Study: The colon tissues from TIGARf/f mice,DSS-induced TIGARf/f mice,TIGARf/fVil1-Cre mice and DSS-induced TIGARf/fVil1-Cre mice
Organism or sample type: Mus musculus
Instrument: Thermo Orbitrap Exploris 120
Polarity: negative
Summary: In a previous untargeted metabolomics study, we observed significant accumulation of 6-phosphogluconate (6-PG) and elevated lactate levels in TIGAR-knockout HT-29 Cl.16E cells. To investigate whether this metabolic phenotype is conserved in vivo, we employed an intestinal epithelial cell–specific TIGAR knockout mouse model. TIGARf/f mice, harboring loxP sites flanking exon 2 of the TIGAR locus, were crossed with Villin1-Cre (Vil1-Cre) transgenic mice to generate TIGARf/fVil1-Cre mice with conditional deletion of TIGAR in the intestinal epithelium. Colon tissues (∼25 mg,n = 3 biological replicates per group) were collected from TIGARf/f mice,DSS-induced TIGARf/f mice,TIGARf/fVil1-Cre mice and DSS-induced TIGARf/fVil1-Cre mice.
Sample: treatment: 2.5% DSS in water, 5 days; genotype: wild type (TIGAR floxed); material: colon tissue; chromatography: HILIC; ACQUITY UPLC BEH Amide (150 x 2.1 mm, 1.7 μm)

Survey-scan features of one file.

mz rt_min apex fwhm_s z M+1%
862.5600 3.00 1.8e5 3 1 55
160.0405 3.00 1.4e5 8 - -
722.5128 3.00 7.2e5 11 1 47
762.5065 3.00 5.8e5 10 - -
203.0231 3.00 4.0e5 111 - -
788.5422 3.00 2.7e5 4 - -
188.0345 3.00 2.4e5 5 - -
197.8079 3.00 2.0e5 15 - -
950.6090 3.00 1.7e5 5 - -
587.2309 3.00 1.5e5 7 - -
826.5992 3.00 3.1e5 4 1 64
220.9205 3.00 2.0e5 44 - -
531.2549 3.00 1.9e5 8 - -
148.0404 3.00 1.7e5 11 - -
573.3155 3.00 1.2e5 7 - -
253.1445 3.01 4.4e5 41 1 18
237.9503 3.01 3.5e5 51 - -
766.5405 3.01 2.0e5 9 - -
224.9576 3.01 1.4e5 47 - -
1004.5811 3.01 1.3e5 3 - -
494.3346 3.01 1.1e6 9 - -
85.0043 3.01 1.1e6 1 - -
451.3283 3.01 4.9e5 8 1 34
144.0316 3.01 2.9e5 5 - -
93.3981 3.01 2.6e5 3 - -
925.5512 3.01 2.4e5 3 1 57
611.2754 3.01 1.8e5 7 - -
928.5261 3.01 1.6e5 4 - -
158.0611 3.01 1.4e5 15 - -
129.0557 3.02 9.9e5 2 - -
823.5608 3.02 9.6e5 3 1 42
922.5789 3.02 8.4e5 3 1 54
816.5304 3.02 7.8e5 3 1 47
188.0407 3.02 7.7e5 5 - -
572.3122 3.02 4.7e5 8 - -
215.0020 3.02 2.6e5 7 - -
533.2530 3.02 1.9e5 8 - -
569.2651 3.02 1.8e5 8 - -
565.3217 3.02 1.6e5 6 - -
537.3407 3.02 1.4e5 9 - -
93.5096 3.02 1.4e5 3 - -
998.5646 3.02 1.3e5 3 - -
838.5602 3.02 5.6e5 3 1 49
368.2411 3.02 2.6e5 10 1 28
190.9859 3.02 2.2e5 66 - -
792.5735 3.02 1.8e5 12 - -
474.2916 3.02 1.4e5 7 - -
217.0166 3.02 1.4e5 10 - -
898.5332 3.02 1.4e5 3 1 61
427.2618 3.03 2.1e5 7 - -
826.5579 3.03 1.5e5 2 - -
483.0905 3.03 1.4e5 3 - -
85.0043 3.04 1.1e6 2 - -
184.0102 3.04 5.3e5 112 - -
788.5213 3.04 2.1e5 3 1 56
194.9139 3.04 1.3e5 15 - -
219.9559 3.04 3.8e5 105 - -
238.9688 3.04 2.8e5 65 - -
176.9975 3.06 1.6e5 6 - -
186.0772 3.06 1.2e5 9 - -
924.5933 3.06 3.5e5 4 1 46
214.9037 3.06 1.4e5 41 - -
845.5630 3.07 5.5e5 5 1 48
825.5755 3.07 3.1e5 4 1 43
764.5177 3.07 2.3e5 11 1 37
812.5448 3.07 2.0e5 4 1 53
213.9263 3.07 1.9e5 39 - -
130.0591 3.07 1.3e5 10 - -
238.9481 3.07 2.1e5 43 - -
211.0588 3.07 1.7e5 12 - -
167.8370 3.08 2.3e5 26 - -
170.8875 3.08 1.9e5 16 - -
214.0333 3.08 1.6e5 14 - -
142.0874 3.08 1.5e5 7 - -
177.8623 3.08 1.3e5 40 - -
763.5103 3.08 2.8e5 10 - -
310.9664 3.08 1.6e5 9 - -
287.0449 3.08 1.5e5 10 - -
220.8731 3.09 2.9e5 27 - -
773.5321 3.09 2.0e5 3 1 59
772.5277 3.10 4.1e5 3 - -
770.5124 3.10 2.5e5 3 1 56
112.0404 3.10 1.7e5 5 - -
797.5456 3.10 1.4e5 4 - -
814.5602 3.11 8.9e5 4 1 50
799.5605 3.11 5.2e5 4 1 52
90.7314 3.11 1.7e5 3 - -
202.0180 3.11 1.5e5 4 - -
119.0350 3.11 1.2e5 20 - -
819.5496 3.11 9.9e5 3 1 48
792.5314 3.11 6.0e5 3 1 53
898.5790 3.11 5.9e5 3 1 49
901.5515 3.11 1.9e5 3 1 45
415.1143 3.11 1.9e5 6 - -
180.0164 3.11 1.5e5 3 - -
228.0282 3.11 1.5e5 13 - -
874.5338 3.11 1.5e5 3 1 73
904.5264 3.11 1.3e5 4 - -
748.5269 3.12 4.8e5 3 1 44
309.0688 3.12 3.4e5 3 - -
738.5081 3.12 2.6e5 9 1 50
194.8777 3.12 1.4e5 41 - -
802.5580 3.13 1.3e5 4 1 65
790.5607 3.15 5.9e5 3 1 47
211.9292 3.15 5.0e5 49 - -
788.5457 3.15 3.3e5 3 1 45
722.5129 3.16 8.3e5 3 1 42
219.0074 3.16 2.4e5 91 - -
792.5737 3.16 1.7e5 3 1 49
202.0262 3.17 3.7e5 110 - -
210.9308 3.18 3.1e5 37 - -
159.1027 3.18 2.0e5 7 - -
239.9457 3.18 1.6e5 43 - -
121.0295 3.18 1.1e6 5 1 10
212.9275 3.18 2.1e5 51 - -
162.8425 3.18 1.3e5 13 - -
119.9470 3.18 8.7e5 18 - -
788.5212 3.18 3.9e5 2 1 44
197.9302 3.18 1.8e5 15 - -
279.0187 3.18 1.3e5 4 - -
203.0329 3.19 1.7e5 4 - -
790.5359 3.19 1.9e5 2 - -
149.0244 3.20 2.2e5 12 - -
786.5072 3.20 1.5e5 2 1 53
231.9436 3.20 2.2e5 14 - -
119.9470 3.21 8.8e5 2 - -
266.9153 3.21 3.1e5 14 - -
167.8368 3.21 2.0e5 4 - -
201.9970 3.21 1.7e5 3 - -
275.0086 3.21 1.4e5 4 - -
764.5173 3.21 3.0e5 3 1 37
117.0193 3.21 2.6e5 3 - -
118.9696 3.21 1.5e5 17 - -
766.5393 3.22 2.1e5 3 1 37
199.0224 3.22 1.8e5 3 - -
206.0129 3.22 1.8e5 3 - -
180.0337 3.22 1.4e5 3 - -
762.5075 3.23 7.3e5 2 1 44
168.9144 3.23 1.4e5 11 - -
116.9725 3.23 4.5e5 27 - -
194.9557 3.23 3.4e5 37 - -
116.9286 3.24 1.0e6 2 - -
218.8765 3.24 9.2e5 32 - -
119.9470 3.24 9.2e5 6 - -
121.9441 3.24 3.4e5 26 - -
195.9333 3.24 4.4e5 19 - -
189.8615 3.24 3.8e5 26 - -
301.9807 3.24 2.8e5 27 - -
92.9280 3.24 2.8e5 27 - -
198.9079 3.24 2.4e5 11 - -
167.8363 3.24 2.2e5 2 - -
274.9617 3.24 1.6e5 17 - -
213.9058 3.24 1.5e5 23 - -
738.5080 3.25 2.8e5 3 1 40
193.8541 3.25 1.4e5 14 - -
377.9664 3.25 1.3e5 29 - -
222.9522 3.25 7.1e5 53 - -
164.8395 3.25 1.3e5 13 - -
192.9587 3.26 9.9e5 37 - -
204.0000 3.26 2.4e5 42 - -
476.2781 3.26 1.9e5 9 - -
383.9831 3.26 1.4e5 22 - -
200.9047 3.26 1.3e5 13 - -
79.9573 3.27 2.2e5 1 - -
210.9500 3.27 6.0e5 28 - -
192.8563 3.27 5.6e5 28 - -
219.8754 3.27 2.6e5 20 - -
485.0136 3.28 1.9e5 4 - -
491.9620 3.28 1.8e5 3 - -
217.8782 3.29 6.5e5 19 - -
222.9739 3.29 4.5e5 3 - -
198.9038 3.29 4.0e5 5 - -
326.9566 3.29 3.9e5 4 - -
220.9849 3.29 3.8e5 3 - -
279.9566 3.29 3.4e5 3 - -
254.9146 3.29 2.7e5 3 - -
529.0168 3.29 2.1e5 2 - -
406.9841 3.29 2.0e5 3 - -
431.0283 3.29 2.0e5 3 - -
164.0176 3.29 1.9e5 3 - -
319.9062 3.29 1.6e5 3 - -
507.0154 3.29 1.6e5 2 - -
613.9928 3.29 1.5e5 2 - -
164.0150 3.29 1.5e5 3 - -
635.9846 3.29 1.4e5 2 - -
161.9137 3.29 1.4e5 3 - -
546.9890 3.29 1.3e5 2 - -
137.0068 3.29 1.3e5 2 - -
220.9769 3.29 1.2e6 3 - -
80.9652 3.29 9.3e5 3 - -
293.8862 3.29 8.6e5 2 - -
418.9398 3.29 7.8e5 2 - -
445.9589 3.29 6.8e5 2 1 17
535.0331 3.29 6.7e5 2 1 16
364.9992 3.29 5.7e5 2 - -
420.9358 3.29 5.5e5 2 1 39
278.9591 3.29 4.8e5 3 - -
323.9821 3.29 4.2e5 4 - -
419.9375 3.29 3.9e5 2 - -
434.0030 3.29 3.8e5 3 - -
327.0438 3.29 3.8e5 2 - -
79.9575 3.29 3.6e5 2 - -
427.9865 3.29 3.3e5 2 - -
298.8820 3.29 3.1e5 2 - -
425.0122 3.29 3.1e5 2 - -
318.9082 3.29 2.9e5 3 - -
620.0107 3.29 2.8e5 2 - -
255.9123 3.29 2.8e5 3 - -
296.8853 3.29 2.4e5 2 - -
173.8820 3.29 2.3e5 12 - -
721.0407 3.29 2.2e5 2 - -
317.9103 3.29 2.1e5 3 - -
300.8798 3.29 2.1e5 2 - -
281.9336 3.29 2.1e5 2 - -
305.0309 3.29 2.0e5 3 - -
136.8917 3.29 1.9e5 3 - -
299.9374 3.29 1.9e5 4 - -
327.0247 3.29 1.8e5 3 - -
256.9108 3.29 1.8e5 3 - -
125.8925 3.29 1.7e5 7 - -
551.0070 3.29 1.7e5 2 - -
699.0583 3.29 1.5e5 2 - -
310.9792 3.29 1.5e5 3 - -
290.8915 3.29 1.5e5 3 - -
512.9637 3.29 1.4e5 3 - -
409.0274 3.29 1.4e5 3 - -
185.0002 3.29 1.4e5 3 - -
442.9840 3.29 1.3e5 2 - -
224.8711 3.29 1.3e5 5 - -
154.8746 3.29 1.3e5 2 - -
134.8947 3.30 5.9e5 3 - -
403.0103 3.30 5.0e5 3 1 15
296.9630 3.30 2.7e5 4 - -
280.9542 3.30 2.3e5 3 - -
344.9288 3.30 2.3e5 3 - -
213.8831 3.30 1.7e5 5 - -
295.8828 3.30 1.7e5 2 - -
378.9658 3.30 1.3e5 4 - -
292.8875 3.30 1.3e5 3 - -
534.9546 3.30 1.3e5 3 - -
190.8593 3.30 9.2e5 28 - -
171.8852 3.30 7.8e5 14 - -
144.8664 3.30 6.8e5 27 - -
165.8374 3.30 5.7e5 33 - -
201.8478 3.30 4.1e5 26 - -
263.9698 3.30 2.8e5 3 - -
518.9810 3.30 2.3e5 3 - -
405.9850 3.30 1.7e5 4 - -
214.7831 3.31 2.7e5 22 - -
171.8344 3.31 2.5e5 10 - -
211.9467 3.31 7.1e5 28 - -
257.0780 3.31 1.6e5 3 - -
212.7858 3.31 1.4e5 22 - -
163.8403 3.32 6.2e5 31 - -
146.8635 3.32 4.9e5 28 - -
216.7806 3.32 2.5e5 24 - -
169.8777 3.33 2.4e5 109 - -
206.9746 3.33 2.2e5 21 - -
129.0194 3.33 2.3e5 17 - -
249.0880 3.33 2.2e5 3 - -
182.9301 3.33 1.6e5 28 - -
94.9251 3.34 1.8e5 10 - -
119.9470 3.34 8.0e5 1 - -
153.9816 3.34 2.0e5 6 - -
202.0721 3.35 3.9e5 3 1 11
170.8874 3.35 1.9e5 17 - -
116.9286 3.35 6.5e5 1 - -
112.9856 3.35 3.4e5 2 - -
112.0405 3.35 1.6e5 3 - -
191.8581 3.36 2.9e5 19 - -
119.9470 3.37 8.9e5 3 - -
127.9990 3.37 2.5e5 3 - -
305.0229 3.37 1.9e5 11 - -
249.8918 3.37 1.9e5 9 - -
176.9810 3.37 1.8e5 27 - -
220.8732 3.37 2.6e5 17 - -
198.9079 3.37 2.5e5 11 - -
218.0307 3.37 1.3e5 8 - -
197.9064 3.38 2.4e5 9 - -
112.9856 3.39 3.3e5 1 - -
246.8951 3.39 2.0e5 10 - -
266.9154 3.41 3.9e5 9 - -
245.9030 3.41 2.1e5 9 - -
232.9651 3.41 1.5e5 18 - -
268.9108 3.41 1.5e5 8 - -
116.9286 3.44 4.1e5 2 - -
136.8917 3.49 1.3e5 9 - -
115.0400 3.50 1.8e5 2 - -
353.2327 3.51 1.3e5 4 - -
120.0316 3.52 3.7e5 6 - -
129.0558 3.53 2.8e5 4 1 10
115.0401 3.54 3.7e5 3 - -
173.8316 3.54 3.1e5 26 - -
198.9038 3.54 2.0e5 6 - -
286.0933 3.55 7.4e5 10 1 15
218.7784 3.56 1.3e5 21 - -
176.8260 3.57 4.6e5 26 - -
303.2330 3.58 4.0e5 3 1 23
281.2486 3.60 9.4e5 3 1 18
120.0316 3.60 3.6e5 6 - -
555.2721 3.61 2.8e5 4 1 32
191.0826 3.61 2.6e5 3 1 13
223.7983 3.61 1.3e5 5 - -
123.9021 3.61 2.2e5 37 - -
304.1038 3.61 4.9e5 9 1 15
278.0783 3.61 2.1e5 3 1 13
418.0963 3.61 1.6e5 3 1 16
236.0676 3.61 1.5e5 2 - -
428.0864 3.62 4.8e5 3 1 16
112.9856 3.62 4.6e5 18 - -
94.9808 3.62 3.2e5 20 - -
204.1241 3.62 1.7e5 2 - -
279.2329 3.62 7.5e5 3 1 18
556.3042 3.62 3.1e5 3 1 27
242.2126 3.63 1.3e5 3 - -
458.3483 3.64 1.2e5 3 1 33
552.2731 3.64 7.8e5 3 1 31
554.2884 3.65 1.4e5 3 - -
509.2886 3.65 1.2e5 4 1 30
247.8923 3.65 3.3e5 5 - -
189.8615 3.65 2.6e5 5 - -
253.2173 3.66 2.8e5 3 1 17
170.8874 3.66 1.4e5 5 - -
165.8374 3.67 5.9e5 7 - -
506.2888 3.67 3.3e5 3 1 23
759.5654 3.67 2.2e5 3 1 46
191.8581 3.67 2.1e5 5 - -
761.5811 3.67 6.1e5 3 1 44
218.8765 3.67 5.9e5 5 - -
507.2723 3.67 1.8e5 3 1 32
407.2798 3.67 1.7e5 3 1 22
195.8552 3.68 9.2e5 5 - -
171.8852 3.68 4.1e5 5 - -
244.8970 3.68 3.2e5 4 - -
217.8782 3.68 3.1e5 5 - -
214.7831 3.68 2.5e5 5 - -
266.9153 3.68 1.8e5 4 - -
219.8754 3.68 1.3e5 5 - -
175.8284 3.68 1.3e5 5 - -
173.8822 3.68 1.2e5 5 - -
190.8592 3.68 7.2e5 5 - -
146.8635 3.68 4.1e5 5 - -
220.8731 3.68 1.9e5 5 - -
216.8804 3.69 1.0e6 5 - -
192.8563 3.69 4.8e5 5 - -
201.8478 3.69 2.8e5 5 - -
216.7805 3.69 1.9e5 5 - -
198.9036 3.69 1.6e5 4 - -
163.8403 3.69 5.8e5 7 - -
144.8664 3.69 5.7e5 5 - -
483.2725 3.69 1.5e5 3 1 24
176.8260 3.69 4.9e5 5 - -
111.0200 3.69 2.3e5 2 - -
504.2727 3.69 1.4e5 3 1 25
110.0247 3.70 4.6e5 1 - -
227.2016 3.70 4.2e5 3 1 17
120.0316 3.70 3.1e5 2 - -
119.9470 3.70 2.7e5 1 - -
134.0472 3.71 6.8e5 1 - -
112.9856 3.71 5.2e5 1 - -
189.0669 3.71 4.0e5 2 1 8
301.0207 3.71 1.4e5 2 - -
111.0200 3.72 6.8e5 2 1 5
112.0516 3.72 6.0e5 1 - -
325.0653 3.72 5.3e5 2 1 13
153.0306 3.72 2.4e5 3 - -
152.0353 3.72 2.1e5 3 - -
367.0449 3.72 1.8e5 2 - -
328.0399 3.72 1.3e5 3 - -
94.9808 3.73 4.0e5 10 - -
79.9573 3.73 2.0e5 14 - -
329.0852 3.73 2.4e5 2 - -
112.0517 3.74 8.2e5 1 - -
119.9470 3.74 2.8e5 2 - -
79.2752 3.74 1.9e5 1 - -
81.9471 3.75 4.3e5 1 - -
245.8948 3.76 8.5e5 2 - -
82.3890 3.76 6.7e5 1 - -
167.8369 3.76 6.5e5 3 - -
79.4973 3.76 3.8e5 1 - -
798.4491 3.76 1.9e5 3 - -
256.8885 3.76 1.9e5 2 - -
128.0176 3.76 1.7e5 2 - -
428.0866 3.76 1.6e5 6 - -
309.9285 3.76 1.3e5 2 - -
169.8340 3.77 8.1e5 3 1 8
132.8679 3.77 7.3e5 34 - -
112.9856 3.77 6.4e5 4 - -
120.0316 3.77 4.3e5 6 - -
819.5225 3.77 1.9e5 3 1 51
247.8922 3.77 1.4e5 2 - -
677.4953 3.77 3.7e5 3 1 53
763.5087 3.77 1.5e5 3 1 62
81.9471 3.78 7.2e5 2 - -
79.3869 3.78 6.8e5 3 - -
79.4974 3.78 5.0e5 2 - -
602.3458 3.78 3.3e5 3 1 38
82.0586 3.78 3.1e5 3 - -
825.4698 3.78 2.8e5 3 1 41
723.5032 3.78 2.2e5 3 1 43
